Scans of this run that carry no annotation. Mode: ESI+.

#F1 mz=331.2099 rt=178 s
m/z,I(rel)
96.9103,0.087
135.0012,0.167
138.0525,0.083
152.1171,0.063
169.9728,0.063
226.0544,0.066
267.1099,0.102
278.8708,0.075
287.1302,0.099
301.0849,0.070
301.1173,0.068
313.2084,0.216
314.2168,0.066
331.2078,1.000

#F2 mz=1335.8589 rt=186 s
m/z,I(rel)
121.0259,0.296
138.0526,0.556
168.0657,0.402
204.0851,1.000
256.0749,0.222
274.0945,0.829
292.1020,0.275
366.1409,0.905
367.1357,0.210
657.2352,0.278
983.4822,0.284
983.8113,0.260
1045.8530,0.201
1292.3562,0.204

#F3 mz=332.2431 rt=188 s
m/z,I(rel)
85.0270,0.072
135.1120,0.086
144.0427,0.141
145.0482,0.243
146.0516,0.091
243.0550,0.047
266.9675,0.058
279.1132,0.091
290.3003,0.094
294.9876,0.055
307.1996,0.119
315.2058,0.050
316.1320,0.102
332.2422,1.000

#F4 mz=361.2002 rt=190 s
m/z,I(rel)
126.0259,0.112
142.9364,0.091
161.0899,0.104
163.1133,0.099
213.0886,0.099
251.1431,0.086
263.1664,0.117
281.1514,0.094
284.1700,0.091
285.1841,0.160
300.1520,0.084
318.9892,0.124
343.1932,0.102
361.1984,1.000

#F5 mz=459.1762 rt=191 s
m/z,I(rel)
142.9371,1.000
144.9374,0.108
161.0975,0.117
201.0532,0.083
260.8753,0.092
271.0847,0.129
278.9561,0.114
282.1780,0.095
298.8728,0.126
367.0103,0.102
371.1802,0.098
379.2409,0.120
400.2820,0.105
416.1772,0.126

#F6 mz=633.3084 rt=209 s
m/z,I(rel)
199.0197,0.083
199.1550,0.055
281.2461,0.566
299.0975,0.057
300.8987,0.052
365.3094,0.055
400.3259,0.141
457.2801,0.446
458.2807,0.172
459.2860,0.099
525.2225,0.052
595.2514,0.064
615.2352,0.074
633.3102,1.000

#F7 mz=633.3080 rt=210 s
m/z,I(rel)
199.0208,0.064
281.2445,0.627
282.2494,0.072
299.1344,0.149
323.2596,0.091
329.0824,0.070
382.3143,0.061
400.3310,0.103
457.2832,0.533
458.2827,0.159
459.2823,0.103
502.9637,0.061
630.8822,0.067
633.3091,1.000

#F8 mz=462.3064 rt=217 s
m/z,I(rel)
185.1414,0.123
215.1051,0.083
249.1405,0.077
267.1773,0.110
268.1018,0.094
268.1769,0.202
268.2615,0.657
285.1854,0.301
286.1860,0.094
286.2735,1.000
287.2737,0.165
302.1259,0.105
372.0240,0.083
442.5098,0.083

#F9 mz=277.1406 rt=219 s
m/z,I(rel)
109.1075,0.070
165.1614,0.063
219.1380,0.053
234.9908,0.042
277.1400,1.000

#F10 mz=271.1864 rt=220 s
m/z,I(rel)
109.0653,0.086
119.0860,0.104
125.0938,0.094
164.0716,0.070
183.0973,0.104
252.2051,0.062
266.2565,0.089
271.1890,1.000

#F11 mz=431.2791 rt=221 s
m/z,I(rel)
148.0754,0.095
158.9632,0.104
252.1434,0.151
286.9019,0.120
311.0200,0.088
314.8665,0.082
335.1405,0.085
342.9569,0.095
348.9975,0.098
369.1269,0.110
385.2485,0.114
429.2602,0.082
429.3177,0.101
431.2743,1.000

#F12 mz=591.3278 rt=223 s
m/z,I(rel)
180.1013,0.557
181.1064,0.167
301.1503,0.627
303.1667,1.000
304.1729,0.144
305.1892,0.208
342.8780,0.104
344.1719,0.090
416.2713,0.099
467.2321,0.189
468.2583,0.090
470.2593,0.200
494.2935,0.141
553.2485,0.153

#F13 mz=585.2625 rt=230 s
m/z,I(rel)
222.0984,0.233
227.1085,0.248
239.1226,0.461
299.1382,0.214
353.1432,0.189
446.3409,0.199
449.0360,0.243
462.2035,0.218
463.2114,0.194
464.1974,0.194
476.1674,0.194
480.7933,0.248
569.2482,0.218
583.2599,1.000

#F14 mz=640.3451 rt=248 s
m/z,I(rel)
276.0699,0.207
283.2276,0.223
329.1765,0.207
337.2820,0.261
419.1022,0.239
538.2952,0.228
556.3019,1.000
557.2970,0.283
586.3073,0.212
587.2936,0.359
604.3318,0.424
605.3154,0.418
623.5712,0.255
640.3452,0.451

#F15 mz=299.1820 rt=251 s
m/z,I(rel)
97.0972,0.102
182.9940,0.047
220.1674,0.086
229.1305,0.065
229.1871,0.056
236.2108,0.098
239.1635,0.116
245.2298,0.056
253.1727,0.081
259.1105,0.040
264.2727,0.063
271.1474,0.074
279.2280,0.058
299.1779,1.000

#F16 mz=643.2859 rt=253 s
m/z,I(rel)
155.0124,0.056
175.1446,0.058
265.0027,0.075
283.0110,0.210
335.0563,0.081
335.2278,0.072
385.2681,0.125
461.1942,0.121
461.2352,0.066
463.2263,0.299
522.2572,0.088
543.0669,0.064
557.2139,0.071
643.2844,1.000

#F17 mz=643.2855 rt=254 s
m/z,I(rel)
155.0098,0.070
227.1820,0.085
283.0235,0.112
286.9924,0.067
334.1378,0.086
387.2784,0.058
401.2741,0.062
461.2049,0.149
481.2339,0.078
522.2566,0.102
625.2791,0.057
641.2545,0.063
641.2869,0.084
643.2897,1.000

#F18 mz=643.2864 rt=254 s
m/z,I(rel)
145.1018,0.070
187.9918,0.087
283.0195,0.438
286.9879,0.127
322.1187,0.076
361.2661,0.076
362.2722,0.118
461.2075,0.072
463.2236,0.163
471.2195,0.072
549.1790,0.060
575.1832,0.076
641.2704,0.201
643.2873,1.000

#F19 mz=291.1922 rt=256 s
m/z,I(rel)
80.9473,0.037
147.1163,0.048
153.0698,0.074
160.0587,0.057
161.1335,0.077
214.9140,0.070
230.8679,0.079
241.1125,0.092
265.1316,0.068
266.8123,0.068
275.2042,0.072
291.1936,1.000

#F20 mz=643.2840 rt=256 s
m/z,I(rel)
129.0714,0.058
207.9613,0.058
283.0179,0.059
341.4093,0.063
355.2174,0.061
371.0687,0.066
385.2617,0.100
461.1956,0.071
463.2221,0.139
554.8867,0.100
564.9810,0.059
640.2251,0.068
641.2694,0.095
643.2845,1.000

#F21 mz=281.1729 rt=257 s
m/z,I(rel)
135.1168,0.080
195.2005,0.078
207.1044,0.073
223.1315,0.183
224.1397,0.066
265.1426,0.092
279.2248,0.062
281.1717,1.000

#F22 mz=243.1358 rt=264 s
m/z,I(rel)
130.9866,0.087
133.0968,0.099
243.1344,1.000

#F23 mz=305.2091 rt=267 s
m/z,I(rel)
109.1006,0.039
140.0018,0.090
142.9411,0.037
157.1000,0.054
165.0112,0.054
185.0397,0.081
207.1414,0.049
215.1460,0.042
219.1197,0.058
287.1974,0.042
305.2053,1.000

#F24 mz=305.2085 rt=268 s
m/z,I(rel)
128.9514,0.058
152.8916,0.076
213.8664,0.111
245.1540,0.091
249.8963,0.081
255.1807,0.086
263.8294,0.066
279.1396,0.063
293.1574,0.091
305.2053,1.000

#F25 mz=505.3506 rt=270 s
m/z,I(rel)
280.1686,0.078
289.1797,0.091
308.0927,0.100
317.1952,0.086
319.2219,0.081
332.2151,0.093
357.8206,0.078
392.7108,0.098
412.2507,0.083
445.2320,0.091
489.3782,0.130
503.2987,0.110
503.3309,0.191
505.3568,1.000

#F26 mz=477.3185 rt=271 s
m/z,I(rel)
123.0806,0.099
299.1332,0.128
301.2195,0.123
308.2965,0.091
347.2131,0.093
355.2175,0.091
359.1265,0.085
363.2129,0.088
376.9752,0.104
450.1617,0.091
461.3374,0.117
468.7006,0.112
475.4028,0.096
477.3214,1.000

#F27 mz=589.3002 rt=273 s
m/z,I(rel)
124.0750,0.123
131.0629,0.161
180.1011,0.389
226.2173,0.139
227.1274,0.108
238.1876,0.098
255.2047,0.111
299.0891,0.127
299.1366,1.000
301.1368,0.196
303.1755,0.177
495.0980,0.133
540.6989,0.117
587.5469,0.193

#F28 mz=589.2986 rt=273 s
m/z,I(rel)
99.9827,0.115
119.9563,0.106
180.1038,0.201
212.1082,0.124
217.1931,0.118
281.2239,0.129
299.1366,1.000
300.1407,0.201
301.1540,0.233
303.1718,0.471
343.2091,0.115
463.9771,0.101
475.2820,0.118
589.2954,0.284

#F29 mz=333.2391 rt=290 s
m/z,I(rel)
139.9837,0.040
162.9136,0.026
165.0556,0.043
177.1633,0.041
239.1135,0.045
249.1822,0.028
254.8581,0.027
291.8588,0.027
314.2567,0.032
317.2375,0.031
331.2614,0.029
333.2412,1.000

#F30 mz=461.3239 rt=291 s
m/z,I(rel)
113.0605,0.132
145.1025,0.132
272.7938,0.164
303.2326,0.138
343.2213,0.164
344.2748,0.132
345.9553,0.125
359.2489,0.125
373.2762,0.219
427.3299,0.273
443.3264,0.251
445.3431,0.383
459.3041,0.376
461.3218,1.000

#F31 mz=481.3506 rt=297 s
m/z,I(rel)
99.0795,0.111
109.1030,0.109
233.2268,0.109
262.0683,0.117
282.1914,0.114
300.1414,0.111
315.1784,0.106
339.2536,0.328
403.3507,0.161
429.3403,0.147
447.3458,0.229
463.2489,0.103
478.3665,0.155
481.3492,1.000

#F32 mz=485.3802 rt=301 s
m/z,I(rel)
277.2147,0.391
299.2527,0.523
347.2622,0.578
405.3354,0.391
413.3404,0.375
414.3380,0.406
431.3484,1.000
433.3704,0.531
449.3620,0.422
467.3883,0.398
468.3871,0.602
471.3456,0.414
482.3534,0.945
483.3438,0.445

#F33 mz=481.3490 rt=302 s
m/z,I(rel)
147.0507,0.056
163.0001,0.056
169.1250,0.073
193.1522,0.059
209.1524,0.059
263.2398,0.083
277.2159,0.101
279.2343,0.071
339.2509,0.164
382.1210,0.060
413.3285,0.074
479.3291,0.086
479.3833,0.093
481.3516,1.000

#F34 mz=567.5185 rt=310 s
m/z,I(rel)
281.2925,0.196
282.2708,0.173
310.3139,0.229
311.1624,0.130
321.2608,0.146
327.3301,0.166
329.1609,0.179
347.2979,0.169
369.2400,0.133
405.3857,0.146
550.5063,0.196
565.3232,0.159
565.5745,0.565
567.5104,1.000

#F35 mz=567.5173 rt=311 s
m/z,I(rel)
131.0519,0.102
203.8720,0.079
282.2748,0.174
299.3071,0.139
309.3393,0.154
310.3136,0.129
311.3014,0.114
327.3323,0.151
430.3052,0.093
527.3008,0.118
549.5051,0.135
550.5323,0.085
565.5558,0.176
567.5184,1.000

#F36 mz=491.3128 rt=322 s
m/z,I(rel)
114.0665,0.062
115.0746,0.061
159.0739,0.080
171.1158,0.084
201.1602,0.062
343.2607,0.070
349.3168,0.084
409.3357,0.077
439.3679,0.064
459.3612,0.066
475.3770,0.116
488.3344,0.109
489.3544,1.000
491.3103,0.632

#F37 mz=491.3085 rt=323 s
m/z,I(rel)
123.1143,0.197
265.2195,0.343
268.1339,0.275
291.1944,0.219
301.2601,0.313
327.2996,0.210
343.2658,0.202
393.2953,0.197
413.3423,0.223
422.3451,0.206
439.3563,0.227
475.3791,0.296
489.3559,0.936
491.3138,1.000

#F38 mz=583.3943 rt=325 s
m/z,I(rel)
140.0510,0.125
140.0652,0.140
299.1385,0.176
361.2290,0.143
503.2776,0.147
513.2850,0.258
514.2928,0.262
516.3195,0.136
519.3195,0.143
519.4660,0.147
549.4434,0.136
565.3828,0.455
566.3859,0.283
583.3923,1.000

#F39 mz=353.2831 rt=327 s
m/z,I(rel)
75.0257,0.548
85.0477,0.146
99.0597,0.193
135.0817,0.130
139.1484,0.343
147.0847,0.255
248.0072,0.142
295.2861,0.146
313.2957,0.280
331.3045,1.000
335.1594,0.134
349.3102,0.172
351.1869,0.138
351.2468,0.155

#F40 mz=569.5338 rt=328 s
m/z,I(rel)
83.0847,0.068
282.2983,0.097
285.1006,0.069
300.3042,0.116
311.3125,0.115
373.2991,0.069
409.4007,0.068
481.3807,0.069
527.3154,0.082
566.4396,0.193
566.5789,0.144
567.3060,0.118
567.4050,0.073
569.5334,1.000

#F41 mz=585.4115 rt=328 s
m/z,I(rel)
125.1313,0.095
243.0443,0.089
337.2353,0.086
352.8492,0.102
361.2341,0.714
362.2314,0.253
433.3743,0.095
547.2917,0.237
547.4206,0.086
565.3830,0.098
569.4228,0.093
583.2488,0.302
583.3959,0.166
585.4122,1.000

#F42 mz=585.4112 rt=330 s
m/z,I(rel)
300.0474,0.029
337.2348,0.061
339.2540,0.032
354.0490,0.030
361.2319,1.000
362.2358,0.230
364.2414,0.041
427.1491,0.031
506.2859,0.029
565.0745,0.031
571.4344,0.036
583.2488,0.051
583.3899,0.065
585.4104,0.949

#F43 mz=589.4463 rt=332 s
m/z,I(rel)
135.0817,0.069
159.1152,0.068
339.2455,0.212
361.2230,0.106
389.3380,0.066
505.2816,0.066
555.4155,0.061
571.4387,0.063
573.4542,0.075
575.4775,0.079
586.4249,0.108
587.4293,0.164
587.5483,1.000
589.4437,0.669

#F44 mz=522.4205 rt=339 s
m/z,I(rel)
225.1846,0.154
251.2000,0.143
391.3615,0.283
405.3627,0.250
445.3931,0.140
451.3914,0.131
467.3792,0.229
469.4038,0.302
487.4195,0.259
501.3994,0.159
503.4120,1.000
504.4121,0.353
505.4286,0.362
506.4264,0.187

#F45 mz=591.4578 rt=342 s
m/z,I(rel)
277.2150,0.229
279.2329,0.188
339.2514,0.342
340.2568,0.133
403.3558,0.251
435.3535,0.203
463.3793,0.173
557.4554,0.277
559.4753,0.359
575.4693,0.174
577.4788,0.121
588.5483,0.402
589.4469,0.253
591.4595,1.000

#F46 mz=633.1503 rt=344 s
m/z,I(rel)
179.0668,0.042
224.0623,0.046
225.0542,0.061
286.8341,0.056
355.0639,0.035
357.0724,0.102
372.1012,0.037
373.1315,0.053
391.1890,0.038
447.1084,0.072
567.4744,0.040
615.4621,0.035
631.4470,0.059
633.1536,1.000

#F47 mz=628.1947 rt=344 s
m/z,I(rel)
223.0640,0.503
225.0383,0.225
281.0502,0.164
285.0052,0.280
297.0793,0.196
331.1029,0.467
355.0667,0.871
356.0691,0.267
357.0676,0.205
359.0240,0.238
371.1000,1.000
372.1033,0.169
374.0940,0.144
445.1237,0.160

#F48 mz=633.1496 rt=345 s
m/z,I(rel)
223.0660,0.051
225.0475,0.049
239.0892,0.035
299.0764,0.043
331.1024,0.047
332.1053,0.062
356.0686,0.045
357.0675,0.070
373.0940,0.080
374.1131,0.056
447.1028,0.049
630.2317,0.085
631.3923,0.042
633.1506,1.000

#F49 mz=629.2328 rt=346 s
m/z,I(rel)
223.0646,0.093
255.1147,0.052
331.1019,1.000
332.0989,0.127
343.1034,0.367
355.0624,0.166
355.9842,0.055
356.0807,0.069
357.0640,0.073
371.1033,0.172
372.0964,0.064
445.1245,0.117
582.0211,0.056
629.2365,0.434

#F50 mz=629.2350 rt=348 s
m/z,I(rel)
122.0188,0.031
173.0136,0.031
189.0518,0.033
239.1184,0.031
276.2449,0.032
299.0623,0.034
330.9017,0.034
331.1021,1.000
332.1019,0.260
332.1539,0.045
343.1046,0.379
344.1068,0.044
495.2269,0.033
629.2368,0.489

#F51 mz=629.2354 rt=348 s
m/z,I(rel)
199.0244,0.046
252.2345,0.036
288.9474,0.046
295.1153,0.036
331.1029,1.000
332.1089,0.156
343.1043,0.490
344.1152,0.064
356.0938,0.039
371.0984,0.065
372.1129,0.036
446.1498,0.042
612.2571,0.038
629.2354,0.464

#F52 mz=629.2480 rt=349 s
m/z,I(rel)
91.9350,0.040
139.1056,0.045
261.2192,0.040
277.0989,0.039
296.7677,0.037
331.1041,1.000
331.1953,0.039
332.1064,0.172
343.1016,0.256
344.1071,0.107
361.8802,0.044
373.1333,0.055
540.2192,0.040
583.2517,0.041

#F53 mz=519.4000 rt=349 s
m/z,I(rel)
123.1145,0.163
125.1349,0.139
203.1511,0.104
223.1715,0.101
239.1618,1.000
240.1662,0.321
265.2182,0.130
277.2185,0.116
303.2342,0.120
380.2779,0.099
408.3895,0.134
503.3966,0.236
517.3859,0.368
519.4004,0.812

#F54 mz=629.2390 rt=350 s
m/z,I(rel)
310.7052,0.047
316.7823,0.047
331.1036,0.928
332.1031,0.254
333.1026,0.060
343.1037,0.175
344.1088,0.129
374.1916,0.050
459.2852,0.059
467.2722,0.045
551.4749,0.052
625.2640,0.061
627.4662,0.057
629.2354,1.000

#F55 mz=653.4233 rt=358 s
m/z,I(rel)
179.1454,0.110
233.0468,0.143
285.0876,0.106
299.2553,0.172
337.1437,0.120
342.2691,0.101
371.1720,0.384
373.1847,0.294
389.1750,0.106
390.1924,0.122
391.1986,1.000
392.2057,0.269
393.1940,0.579
651.4258,0.120

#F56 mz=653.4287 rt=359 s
m/z,I(rel)
111.1132,0.082
264.0284,0.107
371.1737,0.089
373.1909,0.418
375.1895,0.112
376.1863,0.089
378.1807,0.082
389.1747,0.082
391.1964,1.000
392.2096,0.120
393.1938,0.225
616.5421,0.080
651.4592,0.086
653.4364,0.368

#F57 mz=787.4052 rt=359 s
m/z,I(rel)
190.9003,0.051
339.2499,0.133
340.2562,0.041
384.6945,0.041
395.1580,0.050
507.1705,0.064
617.4478,0.047
617.4836,0.050
618.4703,0.052
619.4887,1.000
620.4938,0.369
621.4987,0.087
635.1533,0.042
784.5221,0.052

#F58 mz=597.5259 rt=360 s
m/z,I(rel)
147.1178,0.346
183.1395,0.631
193.1582,0.346
279.2345,0.769
281.2459,0.854
299.2588,0.746
391.3969,0.415
559.3735,0.354
561.4828,0.392
562.4824,1.000
579.4716,0.362
579.5195,0.516
595.3763,0.469
595.4237,0.408

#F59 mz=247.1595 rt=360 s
m/z,I(rel)
124.0861,1.000
125.0924,0.125
196.1376,0.040
206.1360,0.073
240.8788,0.055

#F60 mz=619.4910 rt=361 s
m/z,I(rel)
243.9314,0.008
269.9369,0.008
337.2305,0.011
339.2506,0.082
340.2509,0.013
413.9753,0.014
455.9868,0.012
477.9877,0.017
540.0046,0.046
558.0009,0.009
559.5222,0.008
616.4566,0.012
617.4766,0.187
619.4908,1.000

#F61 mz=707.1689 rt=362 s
m/z,I(rel)
205.0327,0.035
208.0279,0.040
223.0624,0.045
268.9960,0.040
281.0561,0.039
283.0535,0.037
322.8326,0.050
355.0551,0.084
357.0647,0.035
358.0570,0.042
360.0171,0.043
373.1039,0.070
681.0214,0.043
707.1735,1.000

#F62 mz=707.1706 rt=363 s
m/z,I(rel)
223.0712,0.021
285.0121,0.019
344.0190,0.016
355.0717,0.038
356.0751,0.033
358.0665,0.016
371.1050,0.033
372.1134,0.025
373.1048,0.019
430.0926,0.028
446.1296,0.027
447.1202,0.022
675.3798,0.018
707.1690,1.000

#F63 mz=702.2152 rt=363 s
m/z,I(rel)
223.0630,0.457
224.0600,0.383
266.9990,0.568
297.0839,0.337
299.0627,0.601
341.0196,0.522
355.0675,1.000
356.0771,0.654
357.0660,0.519
359.0248,0.284
371.1022,0.967
372.1051,0.510
445.1236,0.951
447.1208,0.284

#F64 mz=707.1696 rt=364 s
m/z,I(rel)
223.0607,0.030
224.9816,0.022
225.0591,0.025
297.0920,0.021
299.0775,0.026
355.0714,0.056
361.0287,0.023
371.1012,0.046
372.1011,0.055
373.0971,0.036
374.0987,0.025
447.1089,0.045
505.1069,0.027
707.1724,1.000

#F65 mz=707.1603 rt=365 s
m/z,I(rel)
153.0346,0.052
190.8980,0.058
223.0616,0.109
277.1586,0.054
355.0703,0.078
356.0653,0.068
371.1059,0.137
374.1117,0.053
430.0925,0.089
447.1024,0.094
641.4882,0.089
647.5542,0.058
703.5654,0.081
707.1656,1.000

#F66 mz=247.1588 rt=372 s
m/z,I(rel)
83.0563,0.050
124.0863,1.000
125.0901,0.124
148.0870,0.150
165.1125,0.055
206.1410,0.115
222.8545,0.045

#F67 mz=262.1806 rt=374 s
m/z,I(rel)
80.9481,0.075
87.9671,0.059
108.0937,0.055
128.9615,0.053
136.0461,0.063
159.0057,0.061
192.1793,0.073
193.1089,0.049
194.9774,0.067
236.8969,0.057
243.8895,0.156
245.1576,0.065
252.9079,0.127
262.1770,1.000

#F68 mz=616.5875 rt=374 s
m/z,I(rel)
184.8878,0.594
200.9587,0.362
248.9159,0.522
265.9466,0.456
284.8138,0.377
286.9360,0.565
287.9481,0.493
353.9593,0.348
393.9723,0.804
455.9909,1.000
540.0052,1.000
558.0190,0.536
559.5089,0.369
616.5812,0.688

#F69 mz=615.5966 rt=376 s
m/z,I(rel)
138.9029,0.804
140.0658,0.784
214.9878,0.627
293.9362,0.627
309.1649,0.588
344.2288,0.863
413.9763,0.667
443.7394,0.627
477.3074,0.980
481.3082,0.686
553.1973,0.745
559.5198,1.000
612.4329,0.686
613.4771,0.608

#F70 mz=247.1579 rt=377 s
m/z,I(rel)
124.0562,0.076
124.0865,1.000
125.0891,0.182
153.9818,0.049
158.9832,0.067
162.9028,0.063
165.1117,0.065
230.1380,0.047
238.8933,0.063

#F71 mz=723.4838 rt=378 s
m/z,I(rel)
196.8669,0.050
267.8361,0.031
277.9106,0.031
439.2064,0.040
551.3185,0.068
552.3281,0.037
554.9972,0.040
607.3817,0.040
663.4561,0.126
664.4538,0.055
685.4349,1.000
686.4418,0.300
687.4304,0.047
721.5740,0.045

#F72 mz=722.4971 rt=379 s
m/z,I(rel)
243.9514,0.025
349.1175,0.031
495.2613,0.050
551.3415,0.035
552.3315,0.033
607.3829,0.113
608.4146,0.025
609.3911,0.029
663.4507,0.143
664.3817,0.036
664.4576,0.064
665.4651,0.026
685.4379,1.000
686.4402,0.151

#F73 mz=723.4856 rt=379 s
m/z,I(rel)
125.0206,0.017
198.8585,0.017
495.2630,0.069
551.3296,0.034
552.3403,0.049
607.3925,0.026
608.3972,0.037
663.4510,0.183
664.4724,0.079
665.4677,0.029
685.4352,1.000
686.4352,0.282
687.4548,0.030
690.3881,0.017

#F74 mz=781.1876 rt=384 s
m/z,I(rel)
190.9064,0.081
223.0636,0.107
244.0787,0.073
281.0464,0.076
283.0410,0.068
301.0576,0.153
342.7993,0.068
355.0721,0.158
356.0721,0.085
371.0969,0.120
372.0995,0.181
374.1029,0.083
446.1259,0.181
781.1926,1.000

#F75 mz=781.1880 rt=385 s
m/z,I(rel)
223.0734,0.030
341.0168,0.029
355.0649,0.094
356.0739,0.033
359.0283,0.032
360.0235,0.039
371.0986,0.081
372.1003,0.037
373.0962,0.119
430.0868,0.044
445.1171,0.040
446.1134,0.052
447.1219,0.044
781.1876,1.000

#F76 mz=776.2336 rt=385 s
m/z,I(rel)
223.0623,0.718
266.9994,0.252
281.0475,0.285
297.0862,0.293
299.0605,0.523
355.0664,0.731
356.0663,0.214
357.0721,0.205
359.0341,0.247
371.1039,1.000
429.0906,0.389
445.1199,0.630
446.1171,0.296
503.1021,0.178

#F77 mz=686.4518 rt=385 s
m/z,I(rel)
158.9856,0.687
190.8966,0.687
321.1423,0.646
343.9428,0.667
362.0441,0.833
371.1564,0.709
373.0627,0.833
399.2556,0.771
450.7075,0.750
451.7921,0.667
466.8347,0.729
504.0888,0.729
673.5612,1.000
684.4097,0.833

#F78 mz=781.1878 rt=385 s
m/z,I(rel)
223.0641,0.063
258.8199,0.038
281.0509,0.045
284.0493,0.035
297.0833,0.069
355.0646,0.046
356.0708,0.033
357.0722,0.030
371.0995,0.093
372.1031,0.050
373.1031,0.091
430.0983,0.036
431.0911,0.068
781.1890,1.000

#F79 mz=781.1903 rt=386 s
m/z,I(rel)
115.0902,0.052
283.8478,0.046
341.0032,0.063
357.0721,0.048
371.0974,0.095
383.1548,0.064
429.1173,0.061
431.0873,0.069
445.1181,0.085
447.1123,0.047
449.0996,0.058
662.3039,0.073
663.4730,0.057
781.1937,1.000

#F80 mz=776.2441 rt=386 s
m/z,I(rel)
112.0862,0.220
293.2075,0.220
297.0870,0.271
336.7044,0.294
341.0151,0.282
355.0669,0.875
356.0686,0.254
357.0707,0.237
359.0219,0.232
360.0239,0.226
371.0970,1.000
372.1044,0.350
390.1227,0.322
445.1171,0.452

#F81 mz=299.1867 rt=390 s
m/z,I(rel)
158.9677,0.088
211.1197,0.062
246.0639,0.084
246.8894,0.110
253.1667,0.071
282.2873,0.088
299.1855,1.000

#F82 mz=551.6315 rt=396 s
m/z,I(rel)
82.9438,0.113
151.1479,0.106
163.0453,0.209
228.8908,0.134
255.2267,0.134
282.9584,0.106
284.9430,0.110
355.7237,0.127
380.8218,0.103
419.3491,0.106
461.9953,0.110
533.3891,0.140
549.3965,0.209
551.6384,1.000

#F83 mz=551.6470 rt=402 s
m/z,I(rel)
198.8612,1.000
249.1108,0.500
251.8953,0.620
258.9332,0.520
300.7950,0.580
313.0218,0.640
328.7314,0.480
354.2614,0.620
363.0862,0.620
368.8018,0.780
415.7127,0.620
427.7000,0.520
493.1285,0.460
515.4738,0.540

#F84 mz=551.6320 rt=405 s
m/z,I(rel)
82.9440,0.153
123.1176,0.153
125.0609,0.172
138.9077,0.148
184.8910,0.177
258.7923,0.187
267.0949,0.168
282.2809,0.241
358.7657,0.158
423.1660,0.148
437.1945,0.177
516.3491,0.197
549.4836,0.187
551.6360,1.000

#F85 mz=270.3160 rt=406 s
m/z,I(rel)
254.2416,0.063
270.3141,1.000

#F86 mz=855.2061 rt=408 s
m/z,I(rel)
299.0630,0.108
355.0679,0.165
356.0730,0.268
357.0702,0.187
358.0655,0.099
360.0310,0.140
371.1018,0.279
372.1015,0.298
373.0958,0.312
394.9385,0.091
446.1148,0.197
447.1134,0.092
853.2554,0.137
855.2067,1.000

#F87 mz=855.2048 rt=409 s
m/z,I(rel)
223.0613,0.135
281.0563,0.089
299.0600,0.170
300.0657,0.115
342.0243,0.072
355.0682,0.121
356.0691,0.135
371.1007,0.251
372.1039,0.154
373.1058,0.161
374.1081,0.081
445.1132,0.099
447.1208,0.078
855.2048,1.000

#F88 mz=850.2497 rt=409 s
m/z,I(rel)
223.0631,0.293
285.0137,0.188
297.0816,0.241
341.0204,0.165
355.0685,1.000
356.0731,0.130
357.0701,0.138
359.0315,0.185
371.1012,0.732
372.1069,0.236
373.1021,0.175
429.0827,0.180
445.1215,0.421
447.1218,0.206

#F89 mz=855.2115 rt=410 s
m/z,I(rel)
123.0405,0.081
285.9373,0.075
299.0587,0.092
307.9502,0.099
355.0634,0.154
356.0731,0.147
357.0693,0.118
361.0303,0.126
371.1145,0.194
372.1017,0.233
373.1015,0.239
447.1156,0.095
520.1580,0.084
855.2072,1.000

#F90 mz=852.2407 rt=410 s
m/z,I(rel)
223.0624,0.610
297.0792,0.220
299.0634,0.184
343.0078,0.311
355.0688,1.000
356.0718,0.314
357.0693,0.184
359.0576,0.195
371.1019,0.542
372.1032,0.484
429.0958,0.231
431.0967,0.235
432.0811,0.249
445.1153,0.242

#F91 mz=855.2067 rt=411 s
m/z,I(rel)
123.0734,0.093
190.9002,0.117
196.8724,0.093
202.9007,0.073
355.0706,0.385
371.0941,0.194
372.0992,0.115
373.0977,0.196
432.0828,0.106
446.1119,0.084
517.0878,0.086
528.6741,0.079
689.9883,0.077
855.2097,1.000

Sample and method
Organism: Homo sapiens
Instrument: maXis
Preparation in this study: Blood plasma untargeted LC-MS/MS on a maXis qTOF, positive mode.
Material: blood plasma
Clinical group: after antibiotics
Time: 000 min after dosing
Treatment: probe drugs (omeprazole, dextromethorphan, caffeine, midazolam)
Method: LC-MS/MS positive mode maXis
Title: INN - Drug Metabolism Blood
